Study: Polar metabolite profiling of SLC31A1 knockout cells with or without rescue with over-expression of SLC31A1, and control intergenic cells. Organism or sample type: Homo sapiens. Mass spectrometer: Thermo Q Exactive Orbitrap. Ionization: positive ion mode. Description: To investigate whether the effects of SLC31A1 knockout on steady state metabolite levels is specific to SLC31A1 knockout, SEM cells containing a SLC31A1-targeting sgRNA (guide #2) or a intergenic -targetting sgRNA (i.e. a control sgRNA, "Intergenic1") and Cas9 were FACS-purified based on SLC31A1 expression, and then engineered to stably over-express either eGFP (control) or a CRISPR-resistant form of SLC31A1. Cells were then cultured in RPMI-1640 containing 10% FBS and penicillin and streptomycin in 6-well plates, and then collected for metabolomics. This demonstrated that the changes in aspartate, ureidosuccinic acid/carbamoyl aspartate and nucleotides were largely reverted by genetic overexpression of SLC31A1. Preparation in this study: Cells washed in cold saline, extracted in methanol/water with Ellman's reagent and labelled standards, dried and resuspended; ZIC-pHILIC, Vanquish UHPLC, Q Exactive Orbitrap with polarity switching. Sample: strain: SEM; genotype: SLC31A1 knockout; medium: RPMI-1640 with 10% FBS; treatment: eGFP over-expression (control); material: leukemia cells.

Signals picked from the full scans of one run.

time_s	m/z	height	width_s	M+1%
468	201.051	1.1e6	22	-
468	142.123	2.4e5	75	-
470	239.077	3.7e5	30	-
470	162.122	3.1e5	18	-
470	231.061	2.9e5	24	-
470	354.337	2.5e5	76	-
470	103.955	2.5e5	54	-
470	115.050	2.3e5	27	-
470	293.062	2.2e5	30	-
472	161.092	9.8e5	29	-
472	138.055	2.8e5	24	-
473	160.133	1.0e6	18	-
473	230.027	6.6e5	27	-
473	237.109	4.5e5	26	-
473	170.081	4.2e5	22	-
473	163.110	3.4e5	19	-
473	187.108	3.3e5	27	-
475	154.097	1.7e6	27	-
475	130.050	1.5e6	29	-
475	162.105	7.3e5	16	-
475	162.107	5.6e5	14	-
476	236.014	1.1e6	30	-
478	144.102	2.6e6	18	-
478	89.035	1.8e6	13	-
478	134.081	6.8e5	19	-
478	324.029	5.3e5	21	-
478	243.097	3.0e5	43	-
480	277.089	1.6e6	16	10
480	261.121	4.1e5	34	-
480	233.915	4.0e5	49	-
480	135.076	3.3e5	29	-
480	417.209	3.0e5	13	-
480	185.103	2.4e5	24	-
483	105.066	3.6e5	16	-
484	156.102	1.1e6	18	-
484	810.134	9.3e5	21	33
484	198.043	6.3e5	49	-
484	147.022	5.1e5	35	-
484	255.098	4.9e5	16	-
484	112.076	4.3e5	22	-
484	274.187	4.0e5	21	-
484	145.985	3.7e5	53	-
486	176.092	2.0e6	32	-
486	183.076	1.5e6	22	8
486	213.123	1.1e6	46	-
486	129.139	6.9e5	72	-
486	156.029	4.7e5	27	-
486	380.149	3.7e5	13	-
486	431.385	2.8e5	61	-
486	285.108	2.6e5	21	-
486	129.102	2.5e5	22	-
486	141.029	2.4e5	26	-
486	211.108	2.3e5	19	-
488	188.103	8.6e5	21	-
489	316.114	4.7e5	16	-
489	362.086	3.3e5	13	-
489	255.108	2.8e5	22	-
489	165.066	2.5e5	26	-
489	141.051	2.5e5	49	-
489	248.124	2.4e5	18	-
491	385.129	3.0e6	21	15
491	205.082	1.6e6	26	-
491	229.082	1.1e6	29	-
491	130.086	5.4e5	21	-
491	186.087	4.7e5	45	-
491	221.113	4.5e5	41	-
491	106.082	3.0e5	8	-
491	241.118	2.5e5	21	-
491	227.065	2.4e5	22	-
492	186.222	2.6e6	110	14
492	202.216	4.3e5	89	-
492	273.254	2.3e5	46	-
494	212.102	1.6e6	19	11
494	164.067	8.6e5	64	-
494	140.082	8.0e5	27	-
494	222.097	5.0e5	19	-
495	168.077	3.1e6	26	8
495	306.130	2.5e6	18	15
495	162.076	1.9e6	46	-
495	244.129	1.9e6	16	14
495	123.040	1.4e6	80	-
495	161.056	8.9e5	11	-
495	303.137	5.4e5	26	-
495	209.003	4.2e5	24	-
495	106.089	3.9e5	22	-
495	233.150	2.7e5	24	-
495	106.091	2.6e5	13	-
497	85.076	5.8e5	6	-
497	355.234	3.5e5	22	-
499	149.027	3.0e6	14	7
499	236.150	1.6e6	16	17
499	171.064	1.1e6	14	-
499	188.035	7.5e5	13	-
499	106.090	5.8e5	18	-
499	194.049	4.6e5	16	-
499	77.027	3.0e5	14	-
500	123.055	2.3e6	21	-
500	154.043	2.3e6	14	-
500	231.145	1.1e6	14	-
500	174.063	1.1e6	13	-
500	247.129	1.0e6	13	-
500	184.064	7.5e5	18	-
500	159.096	6.1e5	21	-
500	247.079	5.1e5	16	-
500	167.053	2.6e5	16	-
500	471.293	2.5e5	11	-
500	173.066	2.4e5	10	-
502	242.077	2.2e6	22	11
502	211.071	9.1e5	16	-
502	106.082	6.4e5	19	-
502	181.058	2.6e5	6	-
502	156.991	2.4e5	61	-
503	186.076	2.5e6	11	8
503	307.040	1.4e6	11	-
503	140.071	9.5e5	11	-
503	203.056	7.3e5	13	-
503	224.113	5.8e5	13	-
503	279.119	5.7e5	16	-
503	276.119	5.3e5	11	-
503	306.044	4.2e5	10	-
503	229.062	3.6e5	8	-
503	290.269	3.5e5	159	-
503	247.030	3.3e5	10	-
503	197.092	3.2e5	27	-
503	241.022	2.9e5	8	-
503	107.083	2.7e5	18	-
503	281.043	2.3e5	6	-
505	121.040	1.4e6	13	-
505	149.034	7.7e5	10	-
505	361.208	7.0e5	16	-
505	406.132	6.6e5	18	-
505	109.040	5.2e5	18	-
505	291.021	4.1e5	11	-
505	178.123	3.2e5	76	-
505	89.079	2.8e5	19	-
507	203.102	2.9e6	16	9
507	227.102	1.8e6	22	-
507	292.115	1.6e6	10	-
507	139.050	1.6e6	25	-
507	173.021	1.4e6	11	-
507	169.061	1.4e6	19	-
507	180.087	9.4e5	17	-
507	206.102	9.3e5	16	-
507	177.088	8.3e5	17	-
507	203.076	8.2e5	17	-
507	241.082	6.0e5	24	-
507	151.050	5.1e5	13	-
507	203.079	4.2e5	17	-
507	347.018	3.0e5	11	-
507	413.127	2.8e5	11	-
507	351.031	2.4e5	8	-
508	666.132	1.4e6	13	30
508	216.050	1.1e6	13	-
508	98.984	1.1e6	11	-
508	158.154	8.7e5	75	-
508	204.063	8.7e5	19	-
508	259.092	8.1e5	17	-
508	214.071	8.1e5	19	-
508	199.071	6.9e5	33	-
508	150.076	6.6e5	19	-
508	285.014	6.0e5	10	-
508	306.015	4.6e5	14	-
508	140.011	4.6e5	10	-
508	350.121	4.0e5	8	-
508	136.087	3.0e5	67	-
510	160.060	2.4e6	13	-
510	284.197	6.7e5	64	-
510	472.240	6.3e5	11	-
510	413.063	5.1e5	6	-
510	181.008	3.9e5	10	-
510	182.033	3.7e5	24	-
510	352.090	2.8e5	11	-
510	271.092	2.6e5	33	-
510	254.069	2.4e5	10	-
511	319.005	3.0e6	17	13
511	303.049	1.8e6	10	-
511	326.125	1.1e6	11	-
511	288.084	5.8e5	16	-
511	333.060	5.2e5	8	-
511	302.053	3.9e5	8	-
511	211.019	3.3e5	10	-
511	281.067	3.3e5	8	-
511	166.086	2.3e5	62	-
513	319.023	7.4e5	8	-
513	407.023	4.2e5	10	-
513	274.050	3.6e5	10	-
513	145.061	3.6e5	35	-
513	406.027	2.7e5	8	-
513	98.096	2.4e5	30	-
515	226.082	2.9e6	10	-
515	148.050	2.8e6	10	-
515	142.050	2.2e6	64	-
515	148.097	2.1e6	13	-
515	107.024	2.0e6	10	-
515	172.060	1.5e6	19	-
515	347.089	1.5e6	13	-
515	144.042	1.3e6	6	-
515	87.092	1.3e6	73	-
515	788.617	1.2e6	19	48
515	174.087	1.2e6	14	-
